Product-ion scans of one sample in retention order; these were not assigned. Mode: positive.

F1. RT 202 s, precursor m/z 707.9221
data <- data.frame(mz_values = c(87.0411, 89.0583, 113.0576, 133.0847, 134.0891, 137.0577, 155.0716, 177.1108, 199.0934, 221.1342, 261.1260, 305.1528, 331.1754, 349.1847, 365.1374, 375.1869, 393.2025, 394.2044, 437.2321, 459.2480, 481.2625, 482.2583, 525.2869, 569.3124, 591.3358, 699.4118, 699.9099, 707.9224),
  intensity_values = c(104, 895, 111, 1000, 134, 110, 104, 444, 116, 96, 153, 143, 149, 253, 200, 126, 197, 95, 187, 99, 360, 101, 215, 108, 107, 346, 285, 345))

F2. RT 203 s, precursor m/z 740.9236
data <- data.frame(mz_values = c(87.0421, 89.0583, 131.0691, 133.0853, 134.0878, 155.0674, 175.0959, 177.1101, 251.0790, 261.1262, 277.0941, 283.1779, 349.1835, 371.2250, 375.1969, 393.2083, 437.2368, 463.2515, 481.2625, 525.2881, 569.3147, 729.9349, 730.4282, 732.4182, 732.9169, 733.4160, 738.4420, 738.9528),
  intensity_values = c(186, 928, 112, 1000, 130, 138, 153, 222, 93, 152, 144, 119, 154, 145, 134, 125, 201, 107, 274, 196, 183, 230, 128, 686, 592, 261, 280, 211))

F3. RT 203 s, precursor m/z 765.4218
data <- data.frame(mz_values = c(87.0445, 89.0591, 131.0686, 133.0845, 177.1110, 207.0559, 277.0941, 283.1744, 305.1497, 331.1783, 349.1931, 371.2320, 375.2052, 415.2538, 437.2334, 481.2680, 525.2903, 569.3060, 718.3597, 754.4324, 754.9271, 755.4284, 755.9438, 762.4061, 762.9327, 763.3326, 763.4348, 765.4185),
  intensity_values = c(45, 194, 22, 193, 95, 29, 31, 29, 27, 23, 43, 42, 28, 24, 59, 45, 34, 24, 22, 102, 92, 70, 33, 196, 248, 30, 193, 1000))

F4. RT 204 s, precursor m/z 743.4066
data <- data.frame(mz_values = c(89.0582, 133.0853, 177.1113, 221.1380, 277.0962, 287.1469, 305.1559, 349.1815, 393.2137, 437.2360, 459.2796, 481.2640, 525.2869, 569.3170, 613.3415, 732.4146, 732.9182, 733.4176, 733.9213, 740.3962, 740.9208, 741.4193, 743.4061),
  intensity_values = c(102, 98, 49, 18, 17, 15, 18, 20, 14, 30, 13, 37, 22, 16, 21, 184, 128, 71, 21, 238, 310, 228, 1000))

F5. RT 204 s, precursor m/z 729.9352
data <- data.frame(mz_values = c(87.0427, 89.0590, 131.0689, 133.0848, 177.1135, 178.1120, 221.1336, 239.1474, 261.1269, 265.1664, 283.1736, 287.1471, 305.1586, 331.1747, 349.1818, 393.2095, 419.2261, 437.2403, 481.2641, 507.2757, 525.2889, 569.3215, 613.3426, 688.3922, 721.4258, 721.9310, 722.4340, 729.9323),
  intensity_values = c(152, 622, 94, 1000, 545, 102, 103, 127, 102, 136, 152, 100, 79, 126, 189, 244, 100, 223, 243, 78, 240, 214, 82, 85, 241, 352, 136, 611))

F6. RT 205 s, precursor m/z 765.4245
data <- data.frame(mz_values = c(87.0426, 89.0580, 133.0849, 177.1120, 207.0558, 221.1391, 233.0697, 261.1331, 277.0979, 287.1473, 305.1594, 349.1844, 371.2263, 393.2099, 437.2339, 481.2641, 525.2908, 569.3162, 657.3691, 741.3907, 754.4292, 754.9359, 755.4242, 755.9182, 762.4113, 762.9315, 763.4362, 765.4206),
  intensity_values = c(16, 103, 151, 63, 14, 17, 22, 18, 15, 14, 25, 16, 14, 16, 29, 32, 14, 20, 14, 16, 217, 108, 62, 18, 292, 332, 252, 1000))

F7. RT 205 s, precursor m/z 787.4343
data <- data.frame(mz_values = c(87.0424, 89.0587, 131.0692, 133.0850, 177.1122, 178.1152, 189.0507, 207.0550, 221.1373, 327.2029, 371.2267, 393.2126, 428.3114, 430.3322, 437.2346, 481.2609, 525.2904, 569.3094, 613.3414, 754.4301, 776.4454, 776.9448, 777.4564, 777.9387, 784.4297, 784.9528, 785.4472, 787.4342),
  intensity_values = c(34, 100, 47, 333, 68, 35, 28, 31, 43, 56, 33, 56, 27, 47, 50, 48, 61, 53, 33, 32, 123, 115, 59, 50, 175, 390, 221, 1000))

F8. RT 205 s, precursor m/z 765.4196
data <- data.frame(mz_values = c(89.0588, 133.0843, 177.1115, 221.1368, 305.1586, 327.2026, 349.1863, 393.2088, 430.3339, 437.2327, 448.3412, 481.2616, 482.2612, 525.2870, 613.3332, 754.4322, 754.9280, 755.4341, 762.4110, 762.9360, 763.4399, 765.4188),
  intensity_values = c(95, 110, 63, 20, 29, 14, 29, 22, 27, 17, 25, 39, 15, 30, 16, 160, 144, 58, 228, 357, 259, 1000))

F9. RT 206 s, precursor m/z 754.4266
data <- data.frame(mz_values = c(87.0424, 89.0583, 90.0598, 133.0840, 155.0691, 177.1111, 221.1327, 239.1474, 243.1209, 261.1309, 283.1765, 287.1497, 305.1578, 349.1799, 371.2332, 375.2020, 393.2095, 437.2342, 481.2582, 525.2840, 569.3110, 613.3412, 743.4342, 743.9432, 751.3969, 751.9512, 752.4473, 754.4269),
  intensity_values = c(87, 830, 123, 1000, 85, 453, 95, 86, 127, 116, 115, 83, 137, 234, 94, 110, 173, 159, 282, 315, 219, 129, 243, 234, 95, 339, 229, 803))

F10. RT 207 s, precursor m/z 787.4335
data <- data.frame(mz_values = c(87.0419, 89.0588, 113.0600, 133.0843, 177.1107, 180.1047, 221.1365, 243.1212, 277.0973, 349.1815, 393.2132, 430.3305, 437.2366, 481.2623, 525.2858, 526.2918, 569.3097, 613.3218, 657.3692, 741.3930, 776.4426, 776.9420, 777.4365, 783.4793, 784.4229, 784.9423, 785.4488, 787.4308),
  intensity_values = c(29, 136, 16, 141, 52, 18, 29, 17, 17, 16, 34, 26, 24, 74, 47, 18, 26, 22, 17, 21, 152, 120, 38, 20, 252, 312, 246, 1000))

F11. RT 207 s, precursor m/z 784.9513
data <- data.frame(mz_values = c(87.0422, 89.0580, 95.0479, 111.0406, 131.0719, 133.0850, 177.1111, 195.1231, 277.0994, 305.1545, 349.1790, 393.2068, 437.2382, 481.2604, 507.2811, 525.2905, 569.3137, 679.3711, 765.4490, 773.9675, 774.4618, 774.9672, 776.4424, 776.9421, 777.4487, 777.9473, 782.4710, 782.9757),
  intensity_values = c(141, 922, 97, 95, 113, 1000, 377, 129, 100, 272, 129, 256, 150, 388, 97, 278, 203, 146, 117, 285, 252, 168, 817, 521, 208, 165, 345, 289))

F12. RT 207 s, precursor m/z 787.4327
data <- data.frame(mz_values = c(87.0413, 89.0594, 131.0674, 133.0846, 137.0566, 177.1113, 221.1383, 243.1221, 289.1666, 349.1802, 393.2151, 415.2547, 430.3333, 437.2360, 481.2589, 525.2874, 569.3093, 613.3403, 776.4423, 776.9480, 777.4433, 777.9478, 783.4801, 784.3521, 784.4236, 784.9464, 785.4527, 787.4320),
  intensity_values = c(21, 94, 19, 117, 27, 60, 18, 18, 15, 16, 29, 17, 16, 29, 35, 39, 26, 17, 109, 71, 38, 21, 23, 19, 173, 273, 190, 1000))

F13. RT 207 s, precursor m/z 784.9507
data <- data.frame(mz_values = c(87.0420, 89.0587, 133.0849, 134.0887, 137.0617, 175.0971, 177.1121, 221.1375, 251.0800, 305.1547, 331.1738, 349.1825, 393.2057, 437.2319, 481.2607, 525.2900, 569.3100, 595.3345, 613.3374, 773.9547, 773.9979, 774.4606, 776.4434, 776.9443, 777.4474, 782.4757, 782.9860, 784.9449),
  intensity_values = c(145, 606, 675, 108, 96, 79, 345, 101, 105, 147, 79, 163, 133, 266, 215, 370, 129, 80, 121, 107, 93, 113, 569, 463, 187, 275, 144, 1000))

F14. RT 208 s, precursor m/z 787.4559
data <- data.frame(mz_values = c(87.0451, 89.0588, 131.0712, 133.0861, 137.0592, 155.0732, 175.0963, 177.1124, 221.1397, 239.1487, 327.2000, 349.1823, 371.2229, 376.1960, 437.2307, 481.2605, 525.2886, 569.3181, 580.3412, 613.3448, 776.4504, 776.9254, 777.4375, 777.9590, 784.4204, 784.9556, 785.4510, 785.9513),
  intensity_values = c(99, 1000, 126, 990, 128, 114, 104, 554, 147, 96, 219, 103, 123, 100, 119, 151, 237, 108, 120, 122, 310, 231, 146, 155, 365, 919, 519, 293))

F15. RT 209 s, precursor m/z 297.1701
data <- data.frame(mz_values = c(83.0842, 110.0572, 124.0746, 125.0824, 126.0902, 128.0948, 136.0777, 164.0695, 166.0849, 182.0799, 196.1026, 209.1077, 210.1150, 211.1239, 212.1205, 224.1283, 225.1408, 226.1437, 239.1530, 269.1283, 270.1356, 271.1460, 272.1484, 283.1450, 285.1587, 286.1630, 287.9911, 297.1696),
  intensity_values = c(536, 45, 262, 219, 1000, 41, 102, 92, 80, 54, 70, 57, 101, 310, 115, 169, 181, 53, 103, 188, 111, 76, 64, 141, 516, 49, 47, 640))

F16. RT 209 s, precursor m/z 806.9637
data <- data.frame(mz_values = c(87.0425, 89.0581, 133.0853, 134.0862, 177.1112, 221.1366, 261.1256, 277.0967, 349.1820, 371.2087, 375.1988, 393.2074, 437.2366, 479.2505, 481.2598, 482.2605, 525.2836, 569.3044, 593.3290, 613.3320, 795.9803, 798.4460, 798.9551, 799.4631, 799.9655, 804.4897, 804.9919, 806.9632),
  intensity_values = c(87, 656, 847, 97, 401, 88, 94, 97, 161, 95, 101, 81, 150, 82, 124, 107, 185, 116, 82, 129, 108, 228, 210, 141, 113, 289, 90, 1000))

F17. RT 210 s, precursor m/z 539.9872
data <- data.frame(mz_values = c(87.0431, 89.0579, 90.0610, 91.0454, 107.0685, 113.0572, 131.0686, 133.0842, 134.0896, 155.0723, 175.0908, 177.1120, 180.1008, 199.1224, 219.1204, 221.1333, 239.1487, 243.1280, 245.1269, 283.1725, 287.1492, 305.1891, 313.1733, 327.2023, 331.1795, 371.2276, 415.2528, 537.2836),
  intensity_values = c(165, 1000, 109, 54, 66, 88, 99, 963, 59, 81, 46, 490, 127, 60, 53, 46, 60, 57, 85, 94, 61, 83, 48, 97, 46, 86, 95, 59))

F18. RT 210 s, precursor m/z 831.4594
data <- data.frame(mz_values = c(89.0583, 90.0609, 133.0836, 177.1101, 180.1026, 277.0909, 393.2091, 419.2211, 437.2263, 481.2618, 525.2798, 526.3001, 569.3132, 570.3193, 613.3366, 657.3669, 701.3886, 785.4290, 798.4572, 819.4686, 820.4655, 820.9565, 821.4699, 827.5211, 828.4469, 828.9717, 829.4731, 831.4571),
  intensity_values = c(142, 28, 199, 29, 64, 33, 56, 37, 55, 88, 41, 29, 38, 25, 39, 28, 25, 25, 23, 25, 156, 72, 42, 35, 214, 369, 287, 1000))

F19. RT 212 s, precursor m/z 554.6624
data <- data.frame(mz_values = c(87.0421, 88.0485, 89.0582, 91.0450, 99.0425, 131.0682, 133.0849, 134.0894, 137.0582, 151.0942, 155.0675, 175.0956, 177.1116, 199.1239, 219.1219, 221.1355, 239.1491, 253.1211, 283.1742, 305.1593, 309.1891, 327.1954, 371.2243, 415.2487, 416.2558, 459.2765, 503.3057, 525.2915),
  intensity_values = c(336, 50, 1000, 56, 52, 48, 904, 68, 88, 69, 83, 53, 378, 72, 43, 42, 95, 42, 46, 66, 48, 86, 54, 54, 44, 78, 72, 61))

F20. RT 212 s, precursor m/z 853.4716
data <- data.frame(mz_values = c(87.0429, 89.0580, 133.0848, 135.0915, 177.1103, 179.1117, 221.1389, 347.1814, 393.2165, 403.1988, 430.3326, 437.2444, 471.1890, 481.2596, 525.2875, 569.3205, 593.3675, 614.3315, 657.3671, 807.9926, 842.4883, 842.9801, 843.4821, 850.0352, 850.4619, 850.9934, 851.4878, 853.4719),
  intensity_values = c(39, 150, 108, 31, 63, 29, 26, 24, 28, 28, 41, 35, 26, 48, 47, 40, 30, 47, 56, 54, 65, 60, 38, 49, 211, 301, 352, 1000))

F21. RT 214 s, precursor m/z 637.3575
data <- data.frame(mz_values = c(89.0581, 133.0860, 277.0973, 283.1385, 283.1778, 285.1552, 299.1378, 343.1662, 344.1701, 348.2059, 394.2195, 395.2183, 408.2257, 438.1996, 466.2346, 467.2394, 468.2475, 469.2444, 557.2336, 569.3157, 591.3176, 592.3281, 593.2996, 613.3418, 634.0139, 634.2364, 635.3551, 635.6816),
  intensity_values = c(64, 119, 61, 70, 65, 82, 65, 86, 133, 92, 60, 61, 59, 90, 595, 388, 367, 64, 67, 99, 1000, 352, 88, 78, 150, 51, 194, 200))

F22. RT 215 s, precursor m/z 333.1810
data <- data.frame(mz_values = c(105.0326, 149.0583, 150.0602, 217.1347, 225.0988, 229.1328, 242.1415, 243.1498, 245.1267, 257.1660, 258.1668, 259.1430, 260.1498, 301.1552, 302.1605, 331.1361, 333.1818),
  intensity_values = c(111, 1000, 112, 80, 44, 92, 50, 180, 139, 410, 76, 40, 51, 193, 168, 46, 857))

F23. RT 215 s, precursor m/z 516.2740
data <- data.frame(mz_values = c(120.0859, 133.0824, 180.1030, 201.0981, 211.1248, 221.1273, 237.0510, 249.1032, 255.0677, 271.1423, 275.1964, 279.0834, 293.1656, 301.1582, 303.1654, 313.1603, 329.1091, 331.1233, 331.1782, 338.1550, 396.3250, 397.3304, 412.3266, 435.1546, 494.3029, 499.2636, 503.2857, 516.2767),
  intensity_values = c(33, 44, 94, 25, 26, 45, 26, 26, 26, 28, 26, 29, 33, 34, 50, 28, 25, 41, 25, 27, 305, 195, 29, 26, 42, 28, 26, 1000))

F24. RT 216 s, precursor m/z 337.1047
data <- data.frame(mz_values = c(84.0866, 98.0964, 105.0351, 164.0798, 171.0157, 177.0968, 183.1134, 193.0771, 200.1074, 208.0910, 211.1451, 245.1520, 251.1185, 251.9610, 257.1954, 285.0617, 292.2360, 303.1633, 303.1909, 309.2467, 317.1559, 318.1071, 319.1856, 321.1637, 321.1964, 335.1807, 335.2187, 337.1049),
  intensity_values = c(10, 10, 15, 11, 15, 11, 9, 10, 9, 14, 14, 10, 10, 12, 12, 11, 11, 14, 25, 10, 10, 10, 13, 10, 10, 10, 13, 1000))

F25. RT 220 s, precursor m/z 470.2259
data <- data.frame(mz_values = c(180.1039, 187.0796, 213.1033, 267.1111, 285.1230, 317.1523, 345.1448, 346.1465, 467.2772, 468.2147, 470.2258),
  intensity_values = c(71, 58, 67, 64, 72, 58, 1000, 180, 46, 44, 311))

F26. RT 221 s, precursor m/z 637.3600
data <- data.frame(mz_values = c(89.0582, 180.1000, 271.1430, 283.1441, 299.1403, 300.1413, 321.1698, 331.1589, 333.1842, 344.1713, 345.1676, 358.1473, 359.1530, 387.1885, 388.1925, 466.2335, 467.2397, 468.2536, 511.2715, 512.2733, 513.2813, 591.3162, 592.3238, 593.3324, 594.3337, 635.3188, 635.3483, 637.3606),
  intensity_values = c(441, 159, 125, 155, 360, 193, 167, 140, 149, 301, 140, 209, 469, 494, 314, 745, 308, 425, 123, 138, 295, 1000, 320, 429, 165, 176, 201, 314))

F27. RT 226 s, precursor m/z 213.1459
data <- data.frame(mz_values = c(94.0655, 100.0474, 105.0148, 105.0343, 106.0360, 110.1062, 122.1044, 134.1028, 135.1161, 136.1215, 142.0957, 150.0625, 150.1214, 182.1065, 189.0418, 190.9624, 195.1227, 196.1377, 197.0110, 199.0281, 203.0439, 205.0347, 213.1461),
  intensity_values = c(54, 83, 39, 81, 124, 45, 36, 81, 103, 111, 38, 381, 41, 45, 38, 41, 73, 43, 45, 36, 41, 34, 1000))

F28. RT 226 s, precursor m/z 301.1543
data <- data.frame(mz_values = c(83.0850, 99.0769, 105.0673, 113.0646, 125.0969, 138.0929, 145.0906, 158.1125, 166.0860, 177.0508, 180.1009, 197.0200, 213.1072, 213.9505, 214.7490, 217.0438, 219.1781, 225.9981, 253.1938, 261.0474, 267.1495, 274.1652, 281.2593, 282.1039, 282.1504, 283.0225, 285.1761, 301.1569),
  intensity_values = c(114, 100, 107, 107, 107, 141, 86, 93, 110, 93, 141, 131, 110, 97, 114, 114, 90, 93, 100, 97, 103, 141, 124, 152, 138, 100, 93, 1000))

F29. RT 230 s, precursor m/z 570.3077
data <- data.frame(mz_values = c(255.2166, 261.1060, 291.1765, 297.0780, 297.1251, 331.1798, 332.1572, 335.1910, 337.1055, 337.1922, 352.1560, 365.1348, 365.2894, 366.1852, 412.3208, 430.3228, 435.3294, 439.7336, 463.2562, 492.2660, 510.2890, 511.2881, 552.2959, 567.2368, 567.2977, 567.3466, 568.3185, 570.3105),
  intensity_values = c(164, 507, 105, 90, 88, 90, 98, 155, 467, 90, 98, 167, 88, 117, 95, 98, 114, 93, 88, 93, 302, 107, 100, 112, 107, 183, 150, 1000))

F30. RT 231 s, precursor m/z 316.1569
data <- data.frame(mz_values = c(105.0326, 149.0594, 150.0634, 256.1368, 316.1574),
  intensity_values = c(129, 1000, 119, 200, 179))

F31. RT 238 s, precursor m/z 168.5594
data <- data.frame(mz_values = c(86.0580, 105.0321, 112.9946, 126.0496, 133.0193, 137.0370, 149.0072, 157.0580, 166.0579, 167.0419),
  intensity_values = c(49, 1000, 40, 58, 86, 64, 46, 122, 286, 69))

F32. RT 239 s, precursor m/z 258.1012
data <- data.frame(mz_values = c(99.0808, 105.0325, 106.0347, 115.0068, 117.0017, 117.0892, 123.0456, 145.0693, 160.9893, 163.0737, 164.0768, 166.0582, 173.0464, 179.0006, 180.0031, 191.0589, 197.0124, 197.0835, 198.0129, 206.0875, 209.0674, 215.0224, 216.0247, 233.0285, 239.1276, 240.1306, 258.1007),
  intensity_values = c(32, 298, 49, 22, 31, 57, 30, 42, 73, 191, 186, 27, 22, 258, 48, 83, 514, 286, 51, 179, 96, 531, 33, 25, 22, 37, 1000))

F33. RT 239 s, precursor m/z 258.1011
data <- data.frame(mz_values = c(105.0319, 117.0898, 118.0923, 145.0695, 154.0755, 157.0514, 160.9892, 163.0749, 164.0791, 165.0774, 173.0500, 179.0018, 181.0065, 189.0429, 191.0590, 197.0115, 197.0834, 198.0137, 198.0836, 206.0885, 209.0650, 215.0212, 216.0230, 238.0830, 239.1265, 240.1316, 255.0530, 258.1014),
  intensity_values = c(142, 79, 24, 66, 23, 16, 85, 154, 146, 15, 18, 114, 15, 15, 20, 281, 278, 15, 27, 166, 79, 298, 24, 17, 18, 66, 31, 1000))

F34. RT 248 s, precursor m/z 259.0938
data <- data.frame(mz_values = c(258.1161, 259.0938),
  intensity_values = c(5, 1000))

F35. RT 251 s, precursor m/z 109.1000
data <- data.frame(mz_values = c(87.0031, 94.0744, 109.1005),
  intensity_values = c(124, 62, 1000))

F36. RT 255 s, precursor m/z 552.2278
data <- data.frame(mz_values = c(79.0525, 133.0954, 149.1301, 155.0316, 184.0730, 251.0973, 315.1573, 395.2207, 396.2267, 413.2349, 414.2399, 431.2402, 449.2558, 455.3439, 493.1952, 494.1960, 511.1596, 511.1986, 512.2004, 527.2061, 529.2117, 530.2149, 531.2144, 547.2223, 549.3032, 549.3600, 550.2419, 550.3250),
  intensity_values = c(66, 65, 69, 92, 71, 66, 71, 172, 133, 458, 102, 236, 266, 130, 115, 96, 105, 404, 69, 73, 1000, 408, 135, 266, 199, 78, 89, 114))

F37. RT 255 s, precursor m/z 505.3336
data <- data.frame(mz_values = c(81.0696, 105.0704, 131.0820, 133.0652, 149.1044, 149.1293, 156.0784, 175.1432, 195.1331, 201.1622, 229.1646, 231.1348, 238.1760, 243.1196, 249.1613, 265.1437, 267.1535, 275.1577, 277.1576, 329.2020, 337.9686, 357.2863, 365.2921, 377.1885, 485.3045, 503.2824, 503.3430, 505.3359),
  intensity_values = c(22, 34, 29, 47, 24, 35, 24, 33, 28, 41, 28, 31, 24, 24, 24, 24, 23, 24, 33, 27, 25, 28, 24, 28, 47, 41, 36, 1000))

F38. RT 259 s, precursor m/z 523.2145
data <- data.frame(mz_values = c(95.0861, 117.0686, 118.0727, 143.0840, 161.1371, 183.0726, 184.0867, 187.1448, 191.1081, 201.1249, 203.0818, 263.2133, 281.0601, 298.1091, 339.1419, 365.2961, 399.1341, 403.1776, 449.2507, 463.1978, 485.2381, 504.2426, 520.2341, 520.2991, 521.2391, 521.3074, 521.3449, 523.2180),
  intensity_values = c(103, 81, 69, 89, 98, 75, 66, 63, 64, 86, 70, 72, 72, 95, 113, 64, 82, 73, 92, 151, 69, 76, 75, 139, 91, 122, 189, 1000))

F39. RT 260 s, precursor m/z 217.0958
data <- data.frame(mz_values = c(105.0335, 109.0920, 115.0105, 121.1001, 123.0801, 131.0032, 138.9450, 151.0078, 173.0795, 173.1169, 174.1345, 177.0434, 188.1464, 195.1148, 197.0135, 197.0497, 199.1407, 201.1077, 206.0867, 215.0233),
  intensity_values = c(1000, 630, 543, 435, 587, 500, 391, 456, 587, 500, 391, 696, 522, 500, 782, 435, 413, 413, 696, 478))

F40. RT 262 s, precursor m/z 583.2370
data <- data.frame(mz_values = c(141.0682, 143.0840, 155.0847, 180.0990, 183.1129, 201.1272, 202.1310, 253.1482, 267.1578, 329.1812, 337.1060, 343.1476, 344.1581, 345.1477, 364.7556, 403.1696, 415.1720, 463.1924, 464.1991, 465.1903, 523.1783, 523.2159, 524.1694, 524.2243, 580.3586, 581.2689, 581.3564, 583.2371),
  intensity_values = c(36, 73, 58, 45, 30, 85, 30, 36, 45, 30, 41, 28, 36, 63, 30, 76, 28, 109, 46, 28, 44, 78, 33, 70, 67, 41, 58, 1000))

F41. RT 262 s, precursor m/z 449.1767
data <- data.frame(mz_values = c(125.0980, 139.1091, 145.1033, 149.0933, 159.1143, 209.1253, 211.0205, 213.1596, 229.1639, 233.0782, 241.1548, 245.1366, 248.1323, 252.1971, 269.1395, 299.2007, 305.2222, 323.2289, 333.0931, 341.2430, 342.1642, 359.2536, 393.2399, 397.3051, 431.2632, 447.2318, 447.2750, 449.1791),
  intensity_values = c(26, 19, 30, 20, 29, 17, 15, 16, 16, 29, 36, 18, 16, 18, 16, 26, 19, 39, 132, 30, 18, 36, 19, 41, 16, 28, 32, 1000))

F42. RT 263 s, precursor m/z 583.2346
data <- data.frame(mz_values = c(128.0597, 135.1146, 143.0803, 180.1010, 183.1158, 201.1275, 223.1104, 256.1531, 261.1076, 267.1543, 317.1107, 329.1591, 329.1832, 331.1797, 337.0994, 343.1580, 373.2797, 403.1598, 441.6886, 463.1925, 463.2602, 523.2126, 524.2169, 580.3069, 580.3772, 581.3207, 581.3848, 583.2376),
  intensity_values = c(58, 50, 121, 63, 50, 95, 47, 50, 87, 50, 56, 55, 78, 50, 47, 67, 60, 49, 47, 134, 49, 150, 144, 50, 119, 128, 73, 1000))

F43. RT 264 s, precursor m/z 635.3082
data <- data.frame(mz_values = c(166.0469, 180.1011, 210.1382, 215.0558, 301.1482, 303.1725, 311.1487, 323.1134, 337.1116, 343.1302, 345.1435, 346.1372, 351.7052, 375.1859, 380.2475, 385.1270, 393.8489, 395.1724, 396.2557, 421.2729, 443.3695, 615.3240, 617.3441, 618.7896, 632.7861, 633.2960, 633.3449, 635.3092),
  intensity_values = c(159, 86, 91, 93, 98, 178, 93, 77, 115, 103, 1000, 117, 112, 115, 79, 82, 79, 77, 79, 79, 82, 105, 103, 82, 93, 112, 82, 117))

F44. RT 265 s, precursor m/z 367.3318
data <- data.frame(mz_values = c(81.0659, 180.9855, 253.1620, 285.1287, 332.2954, 347.3058, 349.3222, 350.3267, 365.1348, 367.3283),
  intensity_values = c(44, 55, 40, 52, 164, 90, 606, 105, 1000, 90))

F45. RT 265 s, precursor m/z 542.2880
data <- data.frame(mz_values = c(162.1115, 163.1162, 337.1030, 483.2149, 542.2910),
  intensity_values = c(1000, 65, 46, 79, 393))

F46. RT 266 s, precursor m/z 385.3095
data <- data.frame(mz_values = c(109.0991, 119.0849, 131.0874, 135.1142, 142.1243, 145.0524, 145.1022, 155.0826, 159.1186, 167.1493, 172.1168, 184.1291, 195.1436, 214.1225, 218.0763, 249.1825, 255.2070, 258.1890, 279.2356, 323.2774, 345.0489, 347.7339, 349.2892, 367.3451, 368.3422, 383.0468, 383.2634, 385.3129),
  intensity_values = c(158, 110, 123, 113, 78, 80, 172, 115, 174, 94, 80, 78, 83, 78, 86, 78, 110, 89, 80, 121, 80, 80, 102, 86, 107, 94, 89, 1000))

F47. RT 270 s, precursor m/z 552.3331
data <- data.frame(mz_values = c(145.1010, 159.1145, 213.1684, 230.1998, 255.2121, 395.2301, 395.2974, 396.2997, 413.2392, 414.2372, 431.2494, 493.2073, 498.2948, 511.1979, 512.1951, 516.3137, 529.2180, 530.2184, 534.3352, 535.3307, 547.2221, 549.2744, 549.3163, 549.3670, 549.8354, 550.3180, 550.3663, 552.3344),
  intensity_values = c(90, 236, 234, 86, 141, 211, 212, 163, 244, 110, 170, 88, 112, 278, 130, 150, 1000, 374, 267, 214, 377, 123, 211, 125, 88, 121, 168, 828))

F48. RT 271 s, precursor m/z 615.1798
data <- data.frame(mz_values = c(81.0673, 138.0897, 180.1043, 194.1637, 207.0501, 227.0506, 271.1554, 289.0867, 299.1356, 337.1034, 343.6557, 365.1333, 482.1422, 496.0626, 496.1501, 496.2147, 497.1471, 498.1593, 556.1640, 557.1681, 577.3489, 599.2990, 606.2690, 612.3122, 612.3924, 613.2827, 613.3660, 615.1822),
  intensity_values = c(28, 36, 37, 34, 28, 28, 32, 29, 28, 33, 34, 38, 29, 36, 99, 48, 132, 50, 264, 119, 29, 31, 29, 109, 57, 80, 30, 1000))

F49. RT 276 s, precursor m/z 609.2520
data <- data.frame(mz_values = c(141.0627, 158.1113, 169.1072, 217.0553, 227.1428, 229.1309, 239.1043, 249.1340, 251.1739, 261.1073, 305.1763, 315.1270, 338.1071, 406.1986, 422.9780, 429.1746, 436.8797, 489.2056, 490.2239, 549.1611, 549.2388, 550.2332, 589.7723, 606.2484, 606.3705, 607.3039, 607.3350, 609.2539),
  intensity_values = c(40, 40, 44, 44, 113, 43, 43, 44, 42, 42, 51, 40, 44, 43, 44, 44, 40, 82, 62, 81, 224, 105, 59, 53, 77, 80, 55, 1000))

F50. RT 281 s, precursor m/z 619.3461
data <- data.frame(mz_values = c(148.0726, 149.0783, 173.0795, 180.1016, 202.0846, 203.0881, 213.9709, 269.1390, 303.2271, 305.1866, 313.1146, 313.1525, 315.1655, 316.1733, 327.1654, 328.1750, 337.0996, 344.1436, 367.1796, 368.1522, 413.2388, 470.2503, 511.2106, 557.2587, 616.3074, 617.3369, 617.3853, 619.3477),
  intensity_values = c(154, 41, 38, 198, 513, 63, 51, 61, 40, 57, 43, 169, 863, 219, 372, 80, 39, 37, 37, 36, 38, 38, 43, 37, 39, 164, 67, 1000))

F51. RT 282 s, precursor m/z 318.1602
data <- data.frame(mz_values = c(83.0833, 95.0831, 107.0820, 122.0590, 123.0779, 126.0881, 137.0622, 139.1143, 149.0587, 150.0613, 151.0635, 152.0575, 155.1063, 180.1011, 196.0672, 206.0450, 224.0575, 225.1859, 236.1345, 242.0733, 244.1447, 258.0626, 260.1529, 268.1127, 281.2516, 287.0752, 303.1690, 310.1483),
  intensity_values = c(73, 53, 57, 67, 63, 59, 57, 55, 590, 485, 65, 77, 87, 1000, 89, 212, 75, 57, 63, 269, 59, 75, 61, 63, 55, 73, 113, 63))

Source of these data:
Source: Homo sapiens
Instrument: maXis
Study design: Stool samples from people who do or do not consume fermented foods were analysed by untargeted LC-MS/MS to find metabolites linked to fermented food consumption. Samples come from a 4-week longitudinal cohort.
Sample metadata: material: feces
Project: Danone fermentation study
